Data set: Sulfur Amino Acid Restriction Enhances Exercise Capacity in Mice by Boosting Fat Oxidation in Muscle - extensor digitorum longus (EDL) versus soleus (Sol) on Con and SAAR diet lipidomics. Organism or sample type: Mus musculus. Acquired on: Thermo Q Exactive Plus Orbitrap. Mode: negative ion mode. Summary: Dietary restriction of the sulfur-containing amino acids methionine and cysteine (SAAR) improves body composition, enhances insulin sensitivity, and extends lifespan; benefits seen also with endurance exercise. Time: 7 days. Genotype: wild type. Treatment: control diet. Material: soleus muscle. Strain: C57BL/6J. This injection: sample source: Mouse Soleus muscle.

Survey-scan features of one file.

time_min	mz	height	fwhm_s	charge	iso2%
14.57	339.200	3.1e6	7	1	6
14.57	852.611	2.5e6	8	1	-
14.57	297.153	2.2e6	10	1	6
14.57	265.148	2.2e6	10	1	-
14.57	747.165	1.4e6	12	1	18
14.57	718.934	1.3e6	11	-	-
14.59	722.513	3.5e7	10	1	-
14.59	698.514	8.7e6	10	1	11
14.59	577.448	1.2e6	8	1	-
14.62	716.524	1.3e7	10	1	11
14.62	501.395	1.4e6	8	1	-
14.62	572.481	1.2e6	7	1	32
14.64	974.609	1.6e6	15	1	21
14.64	802.538	1.3e6	11	1	-
14.64	868.563	1.3e6	6	1	42
14.66	892.607	1.8e8	14	1	17
14.66	596.526	5.3e6	12	1	10
14.66	878.591	1.3e6	14	1	-
14.68	772.528	8.0e7	11	1	14
14.75	749.532	1.9e7	10	1	-
14.78	844.608	4.0e7	14	1	14
14.78	868.607	3.6e7	11	1	18
14.78	724.529	6.4e6	8	1	13
14.80	353.342	4.6e6	8	1	4
14.80	760.530	3.0e6	8	1	12
14.82	918.622	1.9e6	7	1	18
14.82	818.566	1.5e6	8	1	30
14.82	832.608	1.4e6	8	1	16
14.89	622.542	2.0e6	12	1	9
14.92	790.539	4.9e8	12	1	14
14.94	853.534	1.4e6	14	1	19
14.94	792.248	1.2e6	14	-	-
14.96	637.360	8.2e6	11	1	21
14.98	742.540	2.1e7	12	1	12
15.01	766.540	6.0e7	12	1	-
15.01	817.641	1.5e6	14	1	-
15.03	543.441	1.4e6	11	1	-
15.05	816.554	5.3e6	11	1	-
15.05	598.517	3.1e6	11	1	8
15.05	872.542	2.1e6	21	1	-
